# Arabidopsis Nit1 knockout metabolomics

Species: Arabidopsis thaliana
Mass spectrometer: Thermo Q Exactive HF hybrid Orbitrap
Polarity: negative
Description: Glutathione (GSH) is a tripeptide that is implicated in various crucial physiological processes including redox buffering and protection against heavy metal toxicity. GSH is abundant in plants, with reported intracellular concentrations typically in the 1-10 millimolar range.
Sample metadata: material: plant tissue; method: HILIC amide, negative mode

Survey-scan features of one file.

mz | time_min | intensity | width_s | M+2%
71.012 | 7.97 | 1.8e6 | 4 | -
188.056 | 7.97 | 1.3e6 | 4 | -
419.141 | 7.97 | 1.0e6 | 4 | -
91.058 | 7.97 | 8.4e5 | 4 | -
111.019 | 7.97 | 8.0e5 | 2 | -
119.034 | 7.97 | 7.0e5 | 5 | -
237.044 | 7.97 | 6.0e5 | 5 | -
245.030 | 7.97 | 5.5e5 | 8 | -
277.054 | 7.97 | 4.5e5 | 5 | -
359.120 | 7.97 | 4.0e5 | 3 | -
254.015 | 7.97 | 3.4e5 | 4 | -
148.032 | 7.97 | 3.2e5 | 2 | -
215.115 | 7.97 | 3.2e5 | 2 | -
173.008 | 7.97 | 3.1e5 | 3 | -
345.104 | 7.97 | 3.1e5 | 3 | -
85.028 | 7.97 | 2.9e5 | 3 | -
154.998 | 7.97 | 2.6e5 | 3 | -
303.072 | 7.99 | 3.1e6 | 2 | -
417.079 | 7.99 | 7.9e5 | 3 | -
366.068 | 7.99 | 6.4e5 | 2 | -
160.061 | 8.00 | 6.6e5 | 3 | -
159.029 | 8.00 | 2.8e5 | 3 | -
310.018 | 8.00 | 2.4e5 | 8 | -
131.045 | 8.00 | 4.5e5 | 2 | -
174.051 | 8.00 | 2.9e5 | 2 | -
91.002 | 8.03 | 1.9e6 | 7 | -
346.099 | 8.04 | 2.1e6 | 3 | 3
493.178 | 8.04 | 1.2e6 | 2 | -
159.077 | 8.04 | 7.5e5 | 3 | -
251.077 | 8.04 | 4.6e5 | 3 | -
449.152 | 8.04 | 4.0e5 | 6 | -
348.087 | 8.04 | 3.5e5 | 2 | -
307.067 | 8.04 | 2.6e5 | 2 | -
329.109 | 8.05 | 2.8e6 | 3 | 2
283.104 | 8.05 | 2.1e6 | 3 | 3
146.081 | 8.05 | 8.9e5 | 3 | -
341.091 | 8.05 | 4.7e5 | 3 | -
78.958 | 8.05 | 4.4e5 | 1 | -
395.096 | 8.07 | 3.0e6 | 2 | 3
101.023 | 8.07 | 9.0e5 | 7 | -
183.974 | 8.07 | 3.7e5 | 2 | -
535.155 | 8.07 | 3.0e5 | 2 | -
96.959 | 8.07 | 2.7e5 | 2 | -
348.058 | 8.07 | 2.6e5 | 4 | -
351.070 | 8.07 | 2.2e6 | 2 | 4
302.073 | 8.07 | 1.3e6 | 3 | -
239.077 | 8.07 | 1.2e6 | 3 | -
450.155 | 8.07 | 2.6e5 | 2 | -
310.057 | 8.08 | 1.2e6 | 3 | -
266.067 | 8.08 | 2.5e5 | 4 | -
78.958 | 8.10 | 2.8e6 | 4 | -
251.913 | 8.10 | 2.6e5 | 4 | -
356.953 | 8.10 | 7.4e5 | 4 | -
234.044 | 8.10 | 2.8e5 | 2 | -
222.978 | 8.11 | 3.3e6 | 5 | 2
190.951 | 8.11 | 7.0e5 | 4 | -
210.910 | 8.11 | 4.1e5 | 5 | -
74.023 | 8.12 | 1.7e6 | 1 | -
278.052 | 8.12 | 1.2e6 | 3 | -
225.004 | 8.12 | 1.1e6 | 8 | -
250.039 | 8.12 | 1.1e6 | 5 | -
244.960 | 8.12 | 8.7e5 | 4 | -
239.059 | 8.12 | 6.7e5 | 4 | -
255.000 | 8.12 | 5.7e5 | 7 | -
407.096 | 8.12 | 5.1e5 | 5 | -
195.962 | 8.12 | 4.8e5 | 9 | -
252.026 | 8.12 | 4.5e5 | 4 | -
291.048 | 8.12 | 4.5e5 | 3 | -
233.078 | 8.12 | 4.1e5 | 2 | -
285.086 | 8.12 | 3.6e5 | 2 | -
85.028 | 8.12 | 3.2e5 | 2 | -
375.060 | 8.12 | 3.0e5 | 2 | -
249.062 | 8.12 | 2.8e5 | 3 | -
253.039 | 8.12 | 2.7e5 | 6 | -
209.078 | 8.12 | 2.4e5 | 4 | -
78.958 | 8.13 | 2.8e6 | 3 | -
295.104 | 8.13 | 2.6e6 | 2 | -
119.053 | 8.13 | 2.3e6 | 2 | -
89.023 | 8.13 | 1.4e6 | 9 | -
129.018 | 8.13 | 1.4e6 | 6 | -
202.035 | 8.13 | 1.3e6 | 5 | -
180.059 | 8.13 | 1.1e6 | 4 | -
321.059 | 8.13 | 9.5e5 | 4 | -
133.008 | 8.13 | 9.2e5 | 4 | -
133.007 | 8.13 | 8.4e5 | 2 | -
72.992 | 8.13 | 8.0e5 | 3 | -
347.039 | 8.13 | 7.5e5 | 5 | -
132.984 | 8.13 | 7.2e5 | 5 | -
230.043 | 8.13 | 7.2e5 | 3 | -
163.024 | 8.13 | 7.1e5 | 5 | -
211.070 | 8.13 | 7.1e5 | 3 | -
419.141 | 8.13 | 6.8e5 | 3 | -
103.002 | 8.13 | 6.1e5 | 5 | -
389.130 | 8.13 | 5.3e5 | 3 | -
269.070 | 8.13 | 4.9e5 | 5 | -
133.005 | 8.13 | 4.6e5 | 2 | -
265.039 | 8.13 | 4.3e5 | 5 | -
193.035 | 8.13 | 4.1e5 | 3 | -
345.104 | 8.13 | 4.0e5 | 3 | -
72.008 | 8.13 | 4.0e5 | 4 | -
204.087 | 8.13 | 3.9e5 | 3 | -
375.115 | 8.13 | 3.7e5 | 4 | -
189.004 | 8.13 | 3.7e5 | 2 | -
289.020 | 8.13 | 3.6e5 | 3 | -
88.987 | 8.13 | 3.4e5 | 4 | -
144.029 | 8.13 | 3.3e5 | 4 | -
209.120 | 8.13 | 3.3e5 | 4 | -
133.022 | 8.13 | 3.3e5 | 4 | -
351.130 | 8.13 | 3.1e5 | 2 | -
271.010 | 8.13 | 3.1e5 | 3 | -
236.049 | 8.13 | 3.0e5 | 5 | -
267.055 | 8.13 | 2.7e5 | 4 | -
248.023 | 8.13 | 2.6e5 | 3 | -
209.008 | 8.13 | 2.5e5 | 5 | -
165.077 | 8.13 | 2.4e5 | 4 | -
74.023 | 8.13 | 3.3e6 | 2 | -
91.002 | 8.13 | 2.0e6 | 4 | -
320.054 | 8.13 | 1.1e6 | 2 | -
160.061 | 8.13 | 6.8e5 | 3 | -
259.091 | 8.13 | 5.5e5 | 4 | -
186.038 | 8.13 | 3.8e5 | 6 | -
395.119 | 8.13 | 3.0e5 | 3 | -
370.099 | 8.14 | 7.7e5 | 2 | -
272.018 | 8.14 | 5.0e5 | 2 | -
204.051 | 8.14 | 3.1e5 | 2 | -
160.024 | 8.15 | 1.7e6 | 2 | -
304.034 | 8.15 | 4.4e5 | 3 | -
203.103 | 8.15 | 3.3e5 | 3 | -
235.046 | 8.16 | 3.4e6 | 5 | -
215.023 | 8.16 | 6.7e5 | 4 | -
568.084 | 8.16 | 3.6e5 | 3 | -
332.084 | 8.16 | 2.5e5 | 3 | -
205.035 | 8.16 | 7.9e5 | 2 | -
286.057 | 8.16 | 6.8e5 | 2 | -
319.031 | 8.16 | 4.3e5 | 8 | -
101.023 | 8.17 | 2.1e6 | 4 | -
243.062 | 8.17 | 1.2e6 | 6 | -
377.049 | 8.17 | 3.7e5 | 3 | -
91.002 | 8.18 | 1.8e6 | 3 | -
112.984 | 8.20 | 4.9e5 | 2 | -
265.057 | 8.20 | 3.1e5 | 3 | -
245.030 | 8.21 | 9.8e5 | 3 | -
217.992 | 8.21 | 5.5e5 | 6 | -
210.007 | 8.22 | 3.9e6 | 2 | 4
132.066 | 8.22 | 3.6e6 | 3 | -
124.006 | 8.22 | 2.2e6 | 2 | -
166.017 | 8.22 | 1.6e6 | 2 | -
231.099 | 8.22 | 1.6e6 | 3 | -
237.007 | 8.22 | 3.5e5 | 9 | -
160.061 | 8.23 | 2.5e6 | 3 | -
312.095 | 8.23 | 2.1e6 | 5 | -
128.034 | 8.23 | 2.1e6 | 10 | -
188.056 | 8.23 | 1.7e6 | 5 | -
344.040 | 8.23 | 5.5e5 | 3 | -
204.051 | 8.23 | 5.0e5 | 3 | -
375.091 | 8.23 | 3.6e5 | 5 | -
232.046 | 8.23 | 2.6e5 | 3 | -
91.002 | 8.24 | 1.8e6 | 9 | -
122.024 | 8.24 | 2.5e5 | 3 | -
300.073 | 8.25 | 6.8e5 | 3 | 21
256.083 | 8.25 | 5.1e5 | 3 | -
271.069 | 8.25 | 4.6e5 | 3 | -
291.047 | 8.26 | 5.3e5 | 5 | -
224.077 | 8.26 | 5.2e5 | 5 | -
248.922 | 8.26 | 3.1e5 | 7 | -
75.007 | 8.26 | 3.0e5 | 4 | -
294.045 | 8.26 | 3.0e5 | 8 | -
255.054 | 8.26 | 3.1e6 | 4 | 4
207.051 | 8.26 | 3.1e6 | 3 | 7
163.060 | 8.26 | 2.2e6 | 3 | -
89.023 | 8.26 | 2.0e6 | 4 | -
71.012 | 8.26 | 1.9e6 | 4 | -
146.965 | 8.26 | 1.7e6 | 3 | -
402.089 | 8.26 | 1.1e6 | 2 | -
192.059 | 8.26 | 8.8e5 | 13 | -
112.984 | 8.26 | 7.6e5 | 10 | -
174.040 | 8.26 | 7.5e5 | 3 | -
72.992 | 8.26 | 7.3e5 | 2 | -
237.044 | 8.26 | 7.3e5 | 4 | -
220.046 | 8.26 | 5.6e5 | 2 | -
105.018 | 8.26 | 5.2e5 | 3 | -
154.998 | 8.26 | 3.3e5 | 3 | -
128.959 | 8.26 | 2.7e5 | 9 | -
241.081 | 8.27 | 3.6e5 | 2 | -
376.109 | 8.27 | 3.1e5 | 3 | -
258.071 | 8.27 | 2.8e5 | 2 | -
236.089 | 8.27 | 2.7e5 | 3 | -
74.023 | 8.28 | 3.3e6 | 3 | -
193.035 | 8.28 | 1.6e6 | 4 | -
290.088 | 8.28 | 7.8e5 | 4 | -
335.026 | 8.28 | 5.8e5 | 6 | -
245.078 | 8.28 | 4.3e5 | 2 | -
254.015 | 8.28 | 3.7e5 | 4 | -
374.094 | 8.28 | 3.5e5 | 3 | -
233.024 | 8.28 | 3.1e5 | 2 | -
131.082 | 8.28 | 2.6e5 | 2 | -
131.034 | 8.29 | 1.2e6 | 6 | -
353.036 | 8.29 | 1.1e6 | 9 | -
245.114 | 8.29 | 5.1e5 | 2 | -
220.065 | 8.29 | 2.8e5 | 2 | -
